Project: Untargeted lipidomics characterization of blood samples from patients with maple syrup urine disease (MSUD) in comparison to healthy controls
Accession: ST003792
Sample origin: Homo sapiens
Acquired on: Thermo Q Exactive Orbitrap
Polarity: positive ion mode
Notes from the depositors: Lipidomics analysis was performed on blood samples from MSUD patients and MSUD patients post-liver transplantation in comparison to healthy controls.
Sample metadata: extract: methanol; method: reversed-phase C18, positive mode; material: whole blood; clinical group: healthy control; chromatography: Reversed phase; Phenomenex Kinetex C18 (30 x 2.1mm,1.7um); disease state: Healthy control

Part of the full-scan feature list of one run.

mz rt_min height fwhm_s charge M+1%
575.5025 3.56 6.8e5 6 1 39
549.4875 3.56 6.2e5 5 - -
716.6271 3.56 3.8e5 5 - -
875.7876 3.59 7.8e7 5 - -
900.7993 3.59 3.4e7 7 1 63
836.7687 3.59 5.4e6 7 1 55
863.7872 3.59 3.5e6 5 1 85
692.6269 3.59 2.9e6 4 1 21
944.8622 3.59 2.0e6 5 - -
889.8003 3.59 1.7e6 5 - -
915.8108 3.59 1.5e6 5 - -
810.7517 3.59 1.4e6 5 1 51
958.8776 3.59 1.3e6 5 - -
932.8616 3.59 1.0e6 10 - -
950.8148 3.59 7.4e5 5 1 63
601.5182 3.59 6.9e5 5 1 38
970.8763 3.59 5.2e5 8 1 65
941.8270 3.59 3.7e5 5 - -
877.8026 3.61 6.4e7 4 1 32
850.7827 3.61 5.0e7 5 1 59
369.3511 3.61 3.9e7 5 1 30
666.6174 3.61 3.1e7 4 1 51
1317.2102 3.61 4.4e6 4 1 35
946.8770 3.61 1.8e6 5 1 59
577.5182 3.61 1.5e6 5 1 43
225.2090 3.61 1.5e6 8 1 10
960.8915 3.61 1.3e6 5 1 51
501.4079 3.61 1.2e6 10 1 26
515.4244 3.61 1.2e6 9 1 34
239.2245 3.61 1.1e6 6 1 10
920.8601 3.61 9.7e5 5 1 68
934.8744 3.61 7.8e5 5 1 56
603.5339 3.61 7.6e5 5 1 41
211.1934 3.61 7.2e5 10 1 12
529.4394 3.61 7.0e5 11 1 34
487.3925 3.61 6.0e5 10 1 44
161.1323 3.61 5.0e5 6 - -
952.8285 3.61 4.7e5 5 - -
147.1167 3.61 4.5e5 5 - -
155.1543 3.61 4.2e5 107 - -
175.1480 3.61 4.1e5 4 - -
551.5030 3.61 4.0e5 7 - -
902.8142 3.63 2.6e7 4 1 64
891.8169 3.63 2.1e6 5 1 40
917.8274 3.63 1.1e6 6 - -
183.1856 3.63 6.6e5 105 1 10
169.1700 3.63 6.4e5 107 - -
897.7266 3.63 5.9e5 6 - -
881.7534 3.63 3.8e5 6 1 59
904.8282 3.65 1.6e7 5 1 60
1319.2303 3.65 3.0e6 5 - -
930.8456 3.65 1.4e6 5 1 62
429.3728 3.69 7.4e5 7 1 31
284.2948 3.80 6.0e5 46 - -
256.2635 3.82 9.6e5 51 1 18
130.1591 4.43 1.6e6 114 - -
161.0446 4.76 5.6e5 8 1 8
345.0796 4.78 7.6e5 7 1 13
263.1706 4.78 6.5e5 5 1 16
203.1130 4.78 6.3e5 5 1 8
244.1397 4.78 5.9e5 7 - -
184.0821 4.78 5.5e5 7 - -
199.0014 4.78 4.7e5 5 - -
132.1385 4.78 4.2e5 10 1 7
277.1760 4.85 2.2e6 5 1 12
